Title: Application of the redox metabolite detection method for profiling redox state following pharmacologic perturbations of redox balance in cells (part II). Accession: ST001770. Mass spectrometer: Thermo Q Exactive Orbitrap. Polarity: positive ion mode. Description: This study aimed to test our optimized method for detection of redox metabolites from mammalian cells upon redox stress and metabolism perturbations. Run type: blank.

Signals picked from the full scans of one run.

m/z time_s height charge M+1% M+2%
181.122 421 3.5e4 - - -
420.013 421 3.4e4 - - -
229.199 421 3.3e4 - - -
102.091 421 3.0e4 - - -
186.196 424 3.6e4 - - -
533.387 424 3.1e4 - - -
128.070 424 2.9e4 - - -
424.362 424 2.8e4 - - -
131.085 424 2.5e4 - - -
223.063 426 3.3e4 - - -
157.097 426 3.1e4 - - -
168.123 426 3.0e4 - - -
170.165 426 2.7e4 - - -
209.164 426 2.3e4 - - -
663.451 428 3.8e4 - - -
277.179 428 3.4e4 - - -
146.159 428 3.3e4 - - -
372.101 428 3.3e4 - - -
304.175 428 3.2e4 - - -
227.183 428 3.0e4 - - -
445.119 428 2.8e4 - - -
227.200 428 2.6e4 - - -
127.075 428 2.4e4 - - -
352.320 430 3.4e4 - - -
215.157 430 3.3e4 - - -
136.112 430 2.9e4 - - -
188.027 430 2.6e4 - - -
125.096 432 3.8e4 - - -
289.273 432 3.8e4 - - -
91.054 432 3.0e4 - - -
550.216 432 2.6e4 - - -
344.315 432 2.5e4 - - -
144.065 432 2.3e4 - - -
142.134 435 3.1e4 - - -
137.107 435 3.0e4 - - -
317.996 435 2.7e4 - - -
95.060 435 2.4e4 - - -
156.077 435 2.3e4 - - -
308.278 435 1.8e4 - - -
280.162 437 3.8e4 - - -
167.154 437 3.2e4 - - -
215.076 437 3.0e4 - - -
247.226 437 2.3e4 - - -
357.988 437 2.1e4 - - -
155.118 439 4.2e4 - - -
101.060 439 4.0e4 - - -
429.278 439 3.9e4 - - -
275.175 439 3.8e4 - - -
100.039 439 3.6e4 - - -
502.372 439 3.1e4 - - -
157.097 439 3.1e4 - - -
280.104 439 3.1e4 - - -
135.080 439 2.8e4 - - -
273.253 439 2.8e4 - - -
185.117 439 2.8e4 - - -
213.123 439 2.6e4 - - -
708.485 439 2.5e4 - - -
222.112 439 2.2e4 - - -
357.282 441 4.0e4 - - -
570.456 441 3.8e4 - - -
207.174 441 3.5e4 - - -
333.334 441 3.5e4 - - -
582.272 441 3.1e4 - - -
488.300 441 2.9e4 - - -
117.138 441 2.9e4 - - -
306.299 441 2.6e4 - - -
109.101 441 2.5e4 - - -
256.263 443 3.7e4 - - -
233.174 443 3.3e4 - - -
242.284 443 3.2e4 - - -
758.218 443 3.1e4 - - -
380.873 443 2.5e4 - - -
236.112 443 2.5e4 - - -
621.438 443 2.5e4 - - -
240.180 446 3.4e4 - - -
143.154 446 3.4e4 - - -
126.055 446 3.1e4 - - -
215.094 446 3.0e4 - - -
464.143 446 2.8e4 - - -
161.107 446 2.1e4 - - -
131.085 446 2.1e4 - - -
398.872 448 4.1e4 - - -
228.123 448 3.6e4 - - -
100.076 448 3.5e4 - - -
304.174 448 3.1e4 - - -
160.097 448 3.1e4 - - -
294.227 448 2.8e4 - - -
153.127 450 3.6e4 - - -
297.242 450 3.3e4 - - -
180.102 452 3.5e4 - - -
128.070 452 3.0e4 - - -
127.075 452 2.7e4 - - -
155.982 452 2.3e4 - - -
236.072 454 3.4e4 - - -
445.119 454 3.2e4 - - -
372.101 454 3.1e4 - - -
332.005 454 2.8e4 - - -
168.977 454 2.7e4 - - -
142.134 454 2.5e4 - - -
229.199 456 3.0e4 - - -
206.066 456 2.9e4 - - -
252.122 456 2.9e4 - - -
91.054 456 2.9e4 - - -
449.365 456 2.8e4 - - -
612.181 456 2.8e4 - - -
212.212 456 2.6e4 - - -
181.031 456 2.5e4 - - -
103.955 456 2.5e4 - - -
130.086 456 2.2e4 - - -
459.414 459 4.1e4 - - -
242.284 459 4.0e4 - - -
277.179 459 4.0e4 - - -
432.237 459 3.7e4 - - -
186.149 459 3.6e4 - - -
223.063 459 3.6e4 - - -
336.104 459 3.4e4 - - -
488.299 459 3.3e4 - - -
103.131 459 3.2e4 - - -
322.294 459 3.1e4 - - -
224.164 459 3.1e4 - - -
332.185 459 2.9e4 - - -
102.091 459 2.9e4 - - -
410.185 459 2.8e4 - - -
182.190 459 2.8e4 - - -
186.196 459 2.7e4 - - -
195.138 459 2.3e4 - - -
155.047 459 2.2e4 - - -
159.157 459 2.2e4 - - -
376.059 459 2.0e4 - - -
215.157 461 3.4e4 - - -
340.028 461 3.0e4 - - -
217.106 461 2.9e4 - - -
168.123 461 2.8e4 - - -
207.174 463 3.4e4 - - -
227.200 463 2.8e4 - - -
155.118 465 4.0e4 - - -
502.373 465 3.2e4 - - -
429.278 465 3.1e4 - - -
107.070 465 2.9e4 - - -
341.269 465 2.4e4 - - -
178.130 465 2.3e4 - - -
663.451 467 4.1e4 - - -
262.143 467 3.7e4 - - -
186.912 467 3.5e4 - - -
420.013 467 3.2e4 - - -
198.149 467 3.0e4 - - -
256.263 467 3.0e4 - - -
194.154 467 2.9e4 - - -
388.253 467 2.9e4 - - -
333.334 470 3.5e4 - - -
464.143 470 3.1e4 - - -
135.080 470 3.0e4 - - -
297.241 470 3.0e4 - - -
206.025 470 2.9e4 - - -
144.174 470 2.5e4 - - -
476.393 472 4.1e4 - - -
253.179 472 3.9e4 - - -
215.094 472 3.6e4 - - -
471.104 472 3.6e4 - - -
546.399 472 3.5e4 - - -
570.456 472 3.5e4 - - -
358.200 472 3.4e4 - - -
582.271 472 3.2e4 - - -
126.055 472 3.1e4 - - -
167.154 472 3.0e4 - - -
195.088 472 2.8e4 - - -
245.149 472 2.4e4 - - -
306.299 472 2.1e4 - - -
268.103 474 3.9e4 - - -
300.904 474 3.7e4 - - -
342.299 474 3.2e4 - - -
289.273 474 3.2e4 - - -
191.110 474 3.1e4 - - -
109.101 474 3.0e4 - - -
203.955 474 3.0e4 - - -
156.102 474 3.0e4 - - -
350.898 474 2.2e4 - - -
283.174 476 3.7e4 - - -
181.122 476 3.4e4 - - -
183.101 476 3.4e4 - - -
304.174 476 3.2e4 - - -
291.068 476 2.7e4 - - -
211.180 476 2.1e4 - - -
204.087 478 4.0e4 - - -
403.304 478 3.5e4 - - -
256.263 478 3.5e4 - - -
175.119 478 3.1e4 - - -
102.091 478 2.9e4 - - -
402.015 478 2.9e4 - - -
228.122 478 2.8e4 - - -
280.162 478 2.7e4 - - -
392.287 478 2.4e4 - - -
246.133 478 2.3e4 - - -
213.159 483 3.9e4 - - -
250.188 483 3.6e4 - - -
136.076 483 2.9e4 - - -
228.934 483 2.8e4 - - -
186.185 483 2.2e4 - - -
371.314 483 2.1e4 - - -
157.170 485 3.3e4 - - -
